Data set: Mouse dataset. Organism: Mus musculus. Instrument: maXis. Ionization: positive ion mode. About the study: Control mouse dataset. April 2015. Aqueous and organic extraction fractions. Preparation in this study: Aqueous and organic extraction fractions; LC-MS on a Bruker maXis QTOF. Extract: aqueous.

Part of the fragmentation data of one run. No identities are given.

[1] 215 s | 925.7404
[187.106, 1989] [205.118, 10000] [213.087, 1705] [326.169, 2488] [454.222, 2080] [528.197, 1681] [531.199, 1731] [713.275, 1930] [879.895, 3252] [921.996, 1897]

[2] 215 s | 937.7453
[185.091, 7256] [187.108, 2900] [205.117, 10000] [213.087, 5415] [219.134, 7910] [284.123, 3733] [326.169, 5664] [454.231, 3005] [884.890, 3606] [937.739, 3586]

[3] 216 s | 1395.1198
[326.166, 2274] [454.232, 1982] [528.194, 1998] [568.269, 1613] [656.250, 1896] [1030.469, 3281] [1031.461, 2384] [1243.536, 1605] [1293.062, 2101] [1395.130, 10000]

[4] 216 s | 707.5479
[129.101, 4717] [136.072, 2595] [159.111, 3896] [167.081, 2764] [185.092, 10000] [187.109, 3193] [205.117, 7627] [206.123, 2258] [213.086, 6221] [326.172, 2815]

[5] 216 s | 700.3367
[129.102, 3755] [136.077, 2764] [155.081, 3674] [159.112, 8340] [175.116, 2957] [187.107, 4604] [226.117, 2712] [268.164, 3391] [344.140, 2571] [359.202, 10000]

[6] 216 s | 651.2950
[110.074, 2549] [129.064, 2573] [129.102, 2803] [136.076, 3276] [173.130, 4475] [201.124, 3379] [219.133, 10000] [258.103, 2837] [413.162, 5156] [528.193, 4521]

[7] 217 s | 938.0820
[132.102, 5449] [159.113, 6138] [168.063, 5635] [185.095, 6479] [205.120, 8491] [213.086, 9629] [219.135, 10000] [326.174, 9814] [727.288, 7515] [885.378, 7646]

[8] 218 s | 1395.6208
[213.089, 2690] [284.120, 2480] [414.202, 2500] [454.228, 4541] [455.233, 2233] [528.200, 2195] [827.365, 2423] [1030.470, 5132] [1293.576, 2310] [1395.634, 10000]

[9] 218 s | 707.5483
[129.101, 9067] [155.082, 5747] [173.126, 5640] [185.090, 7739] [187.104, 5161] [199.104, 5532] [205.115, 10000] [213.087, 9629] [284.161, 5664] [705.341, 5054]

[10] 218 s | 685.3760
[110.075, 5312] [189.087, 5820] [200.106, 4077] [201.123, 3672] [211.141, 5029] [217.080, 10000] [399.192, 3591] [458.260, 3916] [650.392, 6006] [651.400, 4421]

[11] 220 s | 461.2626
[110.071, 3218] [120.081, 8643] [129.102, 10000] [136.075, 3423] [143.116, 3171] [175.119, 6421] [201.126, 3281] [211.147, 3218] [226.120, 4070] [231.047, 3296]

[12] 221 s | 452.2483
[110.071, 5723] [120.079, 8354] [129.102, 10000] [136.074, 5278] [158.092, 4294] [159.091, 7998] [175.116, 4634] [241.132, 3972] [255.145, 4194] [357.224, 6416]

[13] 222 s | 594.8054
[110.072, 1401] [129.101, 5391] [130.086, 3179] [147.113, 3315] [174.058, 1349] [187.143, 1543] [207.065, 1632] [260.196, 2450] [445.186, 1573] [594.806, 10000]

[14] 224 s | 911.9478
[227.067, 1733] [245.077, 2275] [260.195, 1761] [288.118, 1475] [316.113, 10000] [317.117, 1781] [387.150, 9902] [388.154, 1670] [486.220, 1576] [911.949, 9136]

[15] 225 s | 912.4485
[227.066, 1616] [245.076, 1288] [260.195, 1221] [288.118, 1990] [316.113, 10000] [317.117, 1310] [387.151, 8105] [388.154, 1197] [486.220, 1315] [912.449, 6387]

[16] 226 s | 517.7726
[110.071, 2808] [120.080, 4187] [127.087, 8906] [129.101, 4661] [155.081, 10000] [169.133, 2576] [213.084, 2620] [217.082, 2920] [254.154, 5420] [413.202, 3015]

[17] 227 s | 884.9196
[173.055, 1359] [187.070, 1340] [302.098, 10000] [303.099, 1236] [401.166, 5347] [455.214, 1255] [497.275, 1693] [500.231, 2595] [819.370, 1050] [884.925, 1077]

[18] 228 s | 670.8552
[110.071, 6934] [136.074, 5845] [147.077, 5107] [169.099, 10000] [173.127, 4814] [186.088, 4551] [201.122, 5264] [228.132, 5503] [229.154, 5264] [411.188, 4656]

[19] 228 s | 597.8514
[183.149, 4412] [195.112, 4165] [200.139, 7729] [211.144, 4548] [282.167, 3994] [325.185, 5410] [330.695, 4475] [379.222, 10000] [379.721, 6772] [563.331, 7153]

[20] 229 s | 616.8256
[110.070, 4390] [129.104, 7129] [201.125, 3960] [217.083, 10000] [245.075, 4043] [312.121, 4592] [346.122, 4294] [459.173, 5347] [590.361, 5000] [616.825, 7749]

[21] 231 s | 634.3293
[129.101, 6440] [202.082, 3965] [259.103, 6851] [273.156, 4233] [330.176, 7275] [344.197, 3784] [358.171, 10000] [372.189, 4045] [443.262, 8633] [471.254, 4792]

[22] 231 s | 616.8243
[110.072, 7607] [120.080, 6294] [129.102, 10000] [136.076, 6001] [187.068, 6025] [201.120, 6440] [215.139, 6807] [217.080, 8340] [240.131, 5903] [616.830, 7632]

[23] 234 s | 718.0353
[110.071, 2013] [129.102, 10000] [136.074, 2043] [147.115, 1931] [159.112, 3245] [213.086, 4734] [226.116, 3049] [227.066, 2148] [244.131, 2457] [718.035, 5942]

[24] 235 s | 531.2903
[104.053, 6157] [120.079, 8267] [129.102, 10000] [175.118, 4463] [183.147, 6436] [240.132, 5078] [245.095, 7749] [258.144, 4263] [447.267, 4680] [489.274, 5381]

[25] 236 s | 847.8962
[129.102, 7671] [147.112, 1548] [226.117, 3618] [240.136, 1737] [244.128, 3403] [262.139, 2035] [537.295, 1650] [544.203, 1501] [666.347, 1522] [847.898, 10000]

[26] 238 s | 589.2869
[120.080, 4736] [129.102, 10000] [207.113, 2881] [213.086, 3379] [218.150, 3413] [226.118, 6797] [235.109, 2979] [244.128, 6489] [530.190, 3357] [569.256, 3140]

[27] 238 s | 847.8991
[129.102, 7437] [213.086, 950] [226.119, 4172] [244.129, 2998] [262.141, 1702] [355.162, 1257] [537.300, 1429] [544.204, 1148] [666.337, 1183] [847.900, 10000]

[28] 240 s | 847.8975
[129.102, 8970] [226.116, 3789] [240.135, 1726] [244.129, 2357] [245.128, 1788] [262.139, 2081] [373.173, 1637] [725.864, 1770] [845.914, 1815] [847.904, 10000]

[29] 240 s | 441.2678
[110.070, 8496] [120.079, 9258] [129.102, 8813] [136.075, 7134] [147.043, 10000] [183.150, 8223] [211.144, 5703] [229.155, 5508] [244.166, 7505] [292.206, 5903]

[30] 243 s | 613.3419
[110.072, 3672] [120.081, 4050] [129.102, 7769] [175.121, 3640] [189.119, 5854] [199.106, 3655] [201.123, 4934] [212.103, 6001] [215.141, 4033] [585.324, 10000]

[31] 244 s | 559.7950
[120.080, 7310] [129.101, 10000] [131.080, 6509] [159.078, 9580] [173.127, 6372] [183.147, 6050] [201.123, 7920] [215.140, 6470] [244.111, 6680] [258.144, 6050]

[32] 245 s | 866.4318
[156.074, 5146] [286.102, 4456] [375.176, 3972] [385.175, 7295] [403.182, 10000] [474.258, 3950] [484.240, 6602] [502.249, 8418] [730.367, 3564] [866.434, 4224]

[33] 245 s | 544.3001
[110.070, 6714] [120.080, 8076] [129.101, 5225] [157.097, 7700] [169.132, 5742] [174.058, 4724] [175.121, 8076] [183.149, 10000] [185.091, 6294] [255.143, 5371]

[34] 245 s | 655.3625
[120.081, 4014] [159.113, 3909] [173.126, 4050] [201.119, 5200] [229.101, 5400] [244.163, 3918] [399.218, 5020] [541.303, 3701] [541.807, 3130] [584.338, 10000]

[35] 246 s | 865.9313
[156.075, 3933] [187.105, 3992] [255.063, 6665] [302.134, 5098] [385.174, 10000] [403.181, 7207] [431.191, 3450] [484.237, 7520] [501.254, 3779] [502.253, 5967]

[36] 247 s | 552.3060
[110.072, 7495] [120.081, 5327] [129.101, 5093] [143.116, 5093] [169.134, 6069] [197.129, 5430] [331.167, 10000] [356.147, 4846] [465.206, 5996] [493.201, 7192]

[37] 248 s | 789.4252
[143.118, 366] [158.090, 237] [175.119, 757] [258.142, 348] [287.142, 574] [356.162, 911] [374.171, 582] [455.232, 597] [771.400, 238] [789.426, 10000]

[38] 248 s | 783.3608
[129.102, 7207] [136.074, 1763] [209.089, 1572] [226.119, 2573] [244.128, 4929] [262.140, 2229] [409.212, 1488] [530.197, 1686] [567.276, 1537] [783.363, 10000]

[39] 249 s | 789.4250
[143.117, 379] [175.119, 783] [217.085, 490] [245.076, 353] [287.142, 997] [300.166, 477] [356.162, 1070] [374.175, 1071] [455.231, 607] [789.427, 10000]

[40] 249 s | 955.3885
[172.059, 5352] [259.096, 4717] [301.102, 10000] [374.119, 7363] [545.169, 5073] [697.230, 4182] [715.240, 4160] [786.272, 3938] [787.279, 4473] [894.341, 6616]

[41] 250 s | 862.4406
[129.104, 533] [155.080, 459] [158.091, 516] [260.120, 521] [287.139, 555] [302.146, 486] [357.177, 1039] [413.186, 694] [484.244, 457] [862.442, 10000]

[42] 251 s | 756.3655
[101.069, 2512] [110.071, 4902] [116.069, 2556] [129.101, 3274] [136.074, 5576] [175.121, 2377] [201.124, 3408] [227.105, 2930] [320.160, 2705] [756.360, 10000]

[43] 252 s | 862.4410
[110.074, 786] [112.087, 908] [175.125, 792] [201.124, 825] [259.142, 836] [312.150, 786] [357.172, 2209] [358.180, 847] [860.418, 814] [862.445, 10000]

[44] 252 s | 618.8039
[120.080, 10000] [159.091, 3306] [173.129, 6118] [175.119, 4099] [393.970, 2817] [475.995, 3862] [477.992, 5708] [540.006, 9941] [558.016, 3562] [618.797, 3147]

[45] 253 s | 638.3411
[120.080, 6216] [129.102, 5996] [136.075, 4333] [147.113, 5601] [173.128, 10000] [183.075, 5996] [183.149, 4346] [201.122, 8809] [244.163, 4319] [260.197, 4763]

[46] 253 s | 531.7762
[110.072, 3347] [120.079, 4270] [129.101, 10000] [147.111, 2993] [173.127, 2460] [195.112, 2593] [201.124, 3738] [213.123, 2812] [240.132, 2688] [285.075, 6157]

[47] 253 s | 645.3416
[136.074, 7132] [155.080, 5742] [157.131, 5367] [175.115, 6517] [201.124, 7907] [217.131, 10000] [242.113, 8662] [262.151, 4826] [361.182, 5177] [460.218, 6070]

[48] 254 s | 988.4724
[173.128, 5234] [201.124, 6597] [229.115, 2583] [272.171, 10000] [386.214, 4194] [514.271, 2812] [629.300, 5200] [742.386, 3030] [870.439, 3030] [988.485, 6377]

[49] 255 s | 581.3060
[120.080, 4592] [129.101, 6929] [160.079, 10000] [169.098, 7183] [177.053, 4155] [205.100, 3901] [240.132, 3845] [255.144, 4084] [272.170, 4309] [465.264, 4282]

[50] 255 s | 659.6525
[129.101, 2727] [143.117, 6206] [171.111, 4714] [173.128, 10000] [201.123, 6934] [217.077, 3076] [229.118, 2708] [272.167, 3867] [529.273, 2898] [629.302, 4026]

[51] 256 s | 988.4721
[129.101, 4011] [173.129, 8716] [201.122, 10000] [272.169, 6016] [273.173, 4241] [386.208, 6016] [429.236, 4114] [514.264, 5913] [878.411, 4062] [988.473, 9150]

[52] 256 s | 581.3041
[110.072, 7769] [120.081, 8374] [129.103, 6187] [136.074, 8813] [160.080, 10000] [169.096, 7417] [177.052, 6699] [255.144, 6558] [465.260, 5630] [465.763, 6348]

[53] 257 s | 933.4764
[126.055, 168] [175.117, 241] [245.097, 244] [302.144, 253] [330.185, 195] [358.180, 402] [484.222, 339] [502.236, 175] [931.407, 171] [933.481, 10000]

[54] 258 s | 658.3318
[102.056, 5723] [120.081, 8960] [143.119, 10000] [155.082, 5225] [173.129, 8779] [201.123, 7241] [226.119, 6470] [284.125, 5542] [400.228, 6265] [529.264, 5293]

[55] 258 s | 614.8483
[120.079, 7690] [127.089, 4844] [129.102, 5620] [155.082, 7466] [173.127, 4792] [185.162, 5674] [201.122, 10000] [217.083, 4983] [226.114, 4758] [373.188, 4534]

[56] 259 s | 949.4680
[265.114, 8032] [604.237, 4290] [622.250, 4590] [634.303, 3879] [674.330, 4399] [687.265, 4590] [693.342, 4043] [931.479, 4207] [946.400, 4153] [949.467, 10000]

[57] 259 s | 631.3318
[120.081, 6665] [129.102, 10000] [136.075, 5439] [158.091, 5464] [186.092, 7729] [203.083, 5669] [226.119, 6782] [240.099, 6343] [242.149, 6919] [299.167, 6646]

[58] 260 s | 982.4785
[173.129, 4565] [201.123, 9106] [272.171, 10000] [373.220, 3611] [429.233, 3687] [502.286, 2610] [616.307, 3662] [617.306, 3145] [729.382, 3362] [982.482, 6055]

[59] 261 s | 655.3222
[120.080, 4131] [129.104, 3733] [173.128, 10000] [175.118, 5566] [201.123, 5127] [217.081, 2576] [255.142, 3059] [331.081, 6284] [501.274, 6421] [616.303, 2974]

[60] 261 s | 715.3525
[102.056, 1799] [120.081, 2147] [129.104, 3015] [136.076, 10000] [197.132, 1703] [201.119, 2266] [215.137, 1619] [240.133, 2015] [253.119, 3594] [334.144, 1543]

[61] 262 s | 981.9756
[173.131, 4221] [201.123, 4456] [229.122, 2368] [272.171, 10000] [373.222, 4619] [429.231, 3447] [501.281, 2462] [616.305, 3540] [973.495, 2228] [981.979, 5288]

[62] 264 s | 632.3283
[120.081, 10000] [129.102, 4404] [136.075, 3091] [173.093, 3684] [173.127, 2581] [175.119, 3625] [201.086, 5303] [240.098, 2729] [330.142, 4741] [387.163, 2471]

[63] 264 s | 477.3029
[110.072, 6196] [120.080, 5527] [129.103, 6714] [155.081, 7900] [187.067, 3203] [199.181, 10000] [200.181, 3235] [201.121, 3950] [227.175, 4473] [284.122, 9009]

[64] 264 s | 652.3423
[110.072, 5947] [120.078, 8506] [147.075, 6494] [173.126, 9180] [189.083, 6343] [201.122, 10000] [229.118, 9355] [326.173, 8433] [331.079, 8433] [355.154, 7114]

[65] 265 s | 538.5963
[102.058, 4724] [104.054, 4685] [110.071, 10000] [127.085, 4216] [129.102, 4949] [147.111, 4521] [159.091, 4807] [175.120, 6353] [183.149, 4968] [229.154, 3972]

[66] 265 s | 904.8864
[172.060, 6777] [259.093, 5142] [301.104, 10000] [430.147, 6152] [531.192, 4277] [596.217, 6455] [614.228, 5649] [685.269, 7334] [703.269, 3799] [894.336, 6392]

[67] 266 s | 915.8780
[120.078, 2529] [129.102, 2333] [172.060, 3970] [258.146, 2303] [259.087, 4895] [301.104, 3076] [529.259, 4243] [596.231, 2303] [907.380, 2424] [915.876, 10000]

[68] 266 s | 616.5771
[102.053, 4792] [120.081, 7334] [129.101, 5332] [155.081, 10000] [172.059, 6455] [175.121, 5063] [195.074, 4841] [201.120, 7651] [215.135, 6455] [226.152, 5039]

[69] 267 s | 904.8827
[172.059, 7158] [199.107, 4919] [259.090, 9150] [301.102, 7256] [318.164, 8774] [342.126, 5996] [430.144, 10000] [540.318, 5181] [596.219, 6191] [614.233, 6372]

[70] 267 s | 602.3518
[110.072, 2137] [120.080, 2284] [136.076, 2588] [155.078, 1980] [183.149, 5835] [211.143, 4617] [233.127, 3040] [392.217, 3813] [489.271, 10000] [490.271, 2167]

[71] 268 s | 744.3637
[110.070, 2573] [129.101, 4407] [186.123, 2360] [247.106, 5176] [260.086, 4194] [283.176, 10000] [402.161, 5708] [515.245, 2407] [529.275, 3787] [553.302, 2612]

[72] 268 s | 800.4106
[120.079, 2162] [129.100, 2607] [147.076, 10000] [169.096, 2271] [201.124, 3892] [244.093, 2756] [260.158, 3298] [271.062, 4351] [608.295, 3149] [653.334, 2148]

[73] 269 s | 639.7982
[120.079, 10000] [129.102, 9229] [157.132, 6997] [159.090, 8701] [175.117, 5122] [183.153, 4663] [187.075, 5747] [200.137, 5264] [201.123, 5479] [635.277, 4807]

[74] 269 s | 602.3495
[120.083, 3337] [129.102, 4963] [136.077, 7959] [183.149, 10000] [211.144, 6187] [233.126, 3250] [242.149, 4619] [342.129, 3413] [489.270, 8184] [490.280, 3308]

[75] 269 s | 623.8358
[475.993, 324] [477.987, 492] [540.006, 1390] [558.013, 408] [622.029, 10000]

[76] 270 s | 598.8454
[120.080, 3948] [129.102, 6240] [157.134, 10000] [183.148, 4409] [185.129, 6865] [227.100, 3323] [242.146, 9258] [258.143, 3103] [342.129, 7822] [455.212, 4688]

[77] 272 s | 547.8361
[120.081, 2087] [129.101, 10000] [130.051, 2651] [147.076, 2240] [157.097, 4844] [159.089, 1893] [159.108, 2054] [175.117, 3174] [183.148, 2111] [260.156, 3289]

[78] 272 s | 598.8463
[129.102, 3750] [157.133, 10000] [159.078, 2500] [185.128, 7246] [242.149, 9146] [258.145, 2651] [342.126, 8599] [422.234, 3154] [427.217, 2595] [455.215, 4072]

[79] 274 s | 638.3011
[120.080, 10000] [129.101, 8120] [130.063, 2893] [159.090, 5513] [175.118, 3101] [185.166, 3125] [199.106, 2620] [226.123, 2698] [258.144, 2932] [276.155, 3062]

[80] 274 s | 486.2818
[110.071, 2167] [120.080, 3508] [129.102, 10000] [175.118, 2301] [209.087, 2426] [229.119, 1860] [233.171, 1995] [240.132, 1860] [241.133, 1534] [268.131, 1534]

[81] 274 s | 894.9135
[129.104, 4988] [136.075, 5435] [237.132, 4399] [244.130, 3740] [271.060, 7720] [292.130, 10000] [380.141, 5669] [522.272, 4353] [649.845, 3740] [892.486, 3906]

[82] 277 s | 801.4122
[143.118, 9248] [171.112, 9731] [201.120, 6655] [213.158, 3435] [284.193, 10000] [328.189, 6406] [361.216, 4775] [457.227, 3630] [498.285, 4849] [740.417, 3489]

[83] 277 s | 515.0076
[110.071, 2003] [129.102, 2959] [143.082, 2671] [185.092, 2350] [187.107, 2260] [201.122, 5840] [213.086, 4224] [215.101, 2435] [271.060, 10000] [301.186, 2196]

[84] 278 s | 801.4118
[120.082, 3943] [171.112, 8975] [175.122, 5054] [185.163, 4009] [201.123, 3586] [244.164, 4321] [284.197, 10000] [328.187, 6416] [361.219, 4075] [799.363, 3696]

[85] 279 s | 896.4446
[136.075, 4172] [171.077, 4214] [181.094, 3931] [187.106, 3528] [223.106, 8345] [251.102, 10000] [380.144, 7095] [493.233, 3608] [649.833, 3608] [650.331, 4011]

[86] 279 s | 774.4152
[120.081, 1616] [136.075, 2233] [169.131, 1705] [173.126, 1803] [199.180, 1571] [201.121, 1571] [213.089, 1589] [301.188, 1803] [772.345, 1947] [774.425, 10000]

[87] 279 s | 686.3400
[110.074, 5728] [120.080, 10000] [129.102, 7178] [171.115, 4426] [187.108, 6812] [201.122, 4902] [207.114, 5034] [215.101, 7744] [228.133, 6074] [427.184, 5400]

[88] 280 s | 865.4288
[185.127, 3833] [300.154, 10000] [344.148, 4451] [447.217, 4978] [528.270, 3833] [562.248, 4822] [633.284, 4019] [675.330, 4451] [747.374, 3879] [865.421, 4421]

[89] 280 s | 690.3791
[120.079, 10000] [129.102, 4529] [183.149, 2903] [187.107, 6597] [207.111, 2876] [243.131, 2917] [244.165, 6475] [364.148, 2708] [414.230, 2639] [690.382, 4292]

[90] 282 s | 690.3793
[120.081, 9365] [129.102, 8877] [136.074, 5542] [147.110, 5669] [187.105, 6538] [201.121, 6855] [215.137, 4819] [226.117, 5498] [244.166, 10000] [690.389, 6943]

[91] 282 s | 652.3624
[129.102, 7017] [136.076, 6812] [155.082, 7324] [171.110, 7095] [183.148, 7300] [185.163, 10000] [199.109, 7812] [201.123, 8716] [213.161, 8584] [227.101, 8638]

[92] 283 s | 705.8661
[110.074, 4211] [129.102, 10000] [136.074, 8521] [155.080, 5210] [199.107, 5669] [201.125, 6641] [213.085, 6553] [284.123, 4482] [312.154, 6909] [456.245, 5312]

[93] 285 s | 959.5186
[136.075, 2698] [244.165, 10000] [245.166, 1147] [290.113, 1715] [336.118, 1561] [458.290, 1711] [480.168, 1885] [565.258, 1272] [593.252, 1432] [959.523, 3811]

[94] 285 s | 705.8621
[120.080, 7544] [129.102, 10000] [136.076, 6846] [155.079, 4641] [169.132, 6328] [213.088, 5396] [215.137, 5537] [227.101, 6987] [312.152, 6235] [401.179, 8262]

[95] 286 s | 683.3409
[104.052, 4229] [120.081, 10000] [129.102, 4678] [147.111, 5098] [155.080, 5073] [207.111, 4194] [235.110, 8540] [244.165, 7402] [302.147, 2435] [430.246, 2339]

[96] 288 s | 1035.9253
[388.098, 7705] [473.186, 3894] [501.181, 10000] [502.183, 2147] [572.218, 9536] [573.221, 3091] [643.254, 7998] [644.259, 2537] [756.336, 4102] [1035.921, 4211]

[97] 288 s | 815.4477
[216.094, 4639] [244.167, 4573] [276.168, 4395] [287.173, 3936] [315.166, 7510] [389.252, 7983] [428.251, 5459] [470.260, 7246] [698.452, 10000] [815.448, 7310]

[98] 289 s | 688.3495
[120.081, 7388] [129.100, 6650] [207.111, 4834] [226.155, 4138] [231.060, 5474] [244.166, 10000] [256.165, 6431] [273.071, 7100] [388.096, 3735] [443.229, 3750]

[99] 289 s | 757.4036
[174.057, 3159] [289.085, 3992] [346.106, 10000] [431.195, 1813] [459.190, 4810] [460.192, 1367] [461.281, 1157] [478.781, 1982] [631.390, 1274] [757.407, 2102]

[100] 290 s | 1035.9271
[231.060, 3386] [388.099, 8667] [473.188, 5181] [501.183, 8862] [572.219, 10000] [573.222, 4033] [643.262, 9312] [644.263, 3701] [645.264, 2554] [1035.923, 5728]

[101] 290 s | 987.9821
[173.127, 4871] [201.122, 10000] [272.169, 8174] [403.210, 5132] [531.270, 4253] [646.308, 2798] [731.358, 3264] [760.369, 2401] [887.434, 2401] [979.450, 2537]

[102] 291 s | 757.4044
[174.058, 2354] [213.088, 1958] [289.086, 5107] [346.105, 10000] [347.109, 2363] [431.197, 2019] [459.189, 4202] [478.781, 2009] [744.470, 2251] [757.405, 2832]

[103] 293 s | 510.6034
[120.081, 8252] [129.102, 10000] [159.091, 2644] [171.148, 5635] [175.117, 4338] [185.091, 2722] [201.123, 2656] [226.117, 2812] [322.188, 2620] [474.178, 2517]

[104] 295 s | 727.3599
[110.071, 8154] [120.079, 6050] [129.101, 4463] [136.076, 7466] [147.113, 10000] [155.084, 5000] [159.089, 3713] [201.123, 3928] [243.134, 3584] [599.294, 5366]

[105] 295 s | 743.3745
[110.073, 2798] [120.079, 3958] [129.104, 2573] [136.075, 5938] [173.127, 4539] [175.117, 3879] [201.121, 3337] [314.673, 5713] [628.338, 10000] [629.337, 3535]

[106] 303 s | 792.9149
[126.022, 4309] [337.252, 4656] [462.266, 8428] [463.270, 3303] [480.276, 10000] [481.283, 3713] [500.214, 6274] [518.227, 5181] [536.234, 2343] [538.277, 4766]

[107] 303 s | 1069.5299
[480.275, 4719] [500.213, 7188] [518.224, 5430] [536.233, 4373] [538.279, 6465] [979.477, 4688] [981.472, 2957] [997.494, 10000] [998.496, 5532] [1015.502, 5005]

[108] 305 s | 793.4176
[126.022, 4656] [337.250, 3132] [462.268, 6372] [480.276, 10000] [481.277, 3384] [500.214, 5908] [502.260, 2437] [518.225, 4666] [536.234, 3691] [538.279, 3379]

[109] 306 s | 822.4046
[146.063, 4359] [187.106, 4473] [214.115, 3798] [308.087, 3888] [517.206, 4653] [518.224, 7731] [536.232, 4022] [663.341, 3731] [683.348, 3753] [822.407, 10000]

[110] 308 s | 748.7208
[185.165, 10000] [186.125, 2949] [213.159, 6084] [215.139, 7017] [242.148, 4626] [243.129, 2949] [371.192, 5747] [407.193, 7612] [408.195, 3169] [746.383, 4187]

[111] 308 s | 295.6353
[119.084, 1925] [145.094, 1666] [158.110, 2136] [161.133, 1699] [163.969, 10000] [174.026, 1860] [181.978, 8105] [185.130, 2266] [199.991, 2072] [251.173, 1489]

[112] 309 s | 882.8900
[231.060, 3262] [273.071, 2651] [388.098, 10000] [473.186, 4456] [501.182, 7939] [572.218, 8315] [573.222, 2957] [643.257, 7207] [644.259, 3035] [811.308, 2732]

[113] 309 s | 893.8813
[158.045, 1595] [231.061, 2866] [273.073, 2515] [388.098, 5029] [473.185, 2042] [501.185, 3989] [572.220, 2744] [643.245, 2935] [757.837, 1641] [893.880, 10000]

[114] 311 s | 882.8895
[231.061, 3718] [388.097, 8970] [473.186, 5996] [501.182, 8433] [502.188, 3196] [572.217, 10000] [573.220, 3159] [643.256, 6084] [756.341, 2705] [811.300, 2600]

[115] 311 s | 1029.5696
[335.237, 1965] [460.250, 2847] [478.262, 4773] [479.263, 1882] [480.275, 3853] [496.271, 10000] [497.273, 3142] [498.276, 1910] [514.283, 4673] [515.286, 1720]

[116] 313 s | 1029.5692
[460.250, 2532] [462.265, 1555] [478.261, 4902] [479.264, 1292] [480.276, 4724] [496.272, 10000] [497.275, 3042] [498.278, 1178] [514.282, 4756] [515.284, 1504]

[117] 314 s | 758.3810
[129.101, 2102] [157.133, 2090] [173.124, 2102] [175.115, 3457] [215.139, 2115] [229.084, 2549] [417.229, 2010] [552.222, 1997] [644.337, 2090] [758.384, 10000]

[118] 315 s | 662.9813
[110.072, 4734] [120.081, 6133] [171.113, 5342] [195.076, 5728] [217.080, 4275] [230.114, 8984] [294.185, 5952] [443.178, 6411] [518.268, 4810] [572.219, 10000]
